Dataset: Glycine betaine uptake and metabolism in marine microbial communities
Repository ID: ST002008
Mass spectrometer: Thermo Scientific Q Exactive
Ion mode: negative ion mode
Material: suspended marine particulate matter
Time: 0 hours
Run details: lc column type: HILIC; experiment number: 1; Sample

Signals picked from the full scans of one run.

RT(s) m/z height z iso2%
1129 134.0715 1.1e5 - -
1131 160.0509 2.3e5 - -
1131 117.0184 1.9e5 - -
1131 166.0615 1.9e5 - -
1131 190.0730 1.8e5 - -
1132 286.8889 1.2e5 - -
1134 76.9868 2.4e5 - -
1134 101.0233 2.1e5 - -
1134 108.0555 1.3e5 - -
1134 100.0029 1.3e5 - -
1134 198.9556 1.1e5 - -
1135 98.9657 1.1e5 - -
1136 165.0186 1.2e5 - -
1136 173.9770 8.9e4 - -
1138 82.0286 5.8e5 - -
1138 121.0509 5.5e5 - -
1138 93.0334 4.6e5 - -
1138 118.0400 4.4e5 - -
1138 171.0669 4.3e5 - -
1138 110.0348 3.3e5 - -
1138 186.0780 3.1e5 - -
1138 138.0663 2.9e5 - -
1138 245.9140 2.0e5 - -
1138 100.0393 1.9e5 - -
1138 164.0458 1.6e5 - -
1138 94.0287 1.3e5 - -
1139 75.9934 3.6e5 - -
1139 140.0456 1.2e5 - -
1139 191.0934 1.1e5 - -
1144 61.0174 3.1e5 - -
1144 146.0351 2.9e5 - -
1144 202.0732 2.9e5 - -
1144 111.0189 2.4e5 - -
1144 214.0806 1.7e5 - -
1144 253.9027 1.4e5 - -
1144 214.9336 1.3e5 - -
1145 60.9785 2.6e5 - -
1145 256.9111 1.9e5 - -
1145 123.9011 1.5e5 - -
1145 105.9348 1.2e5 - -
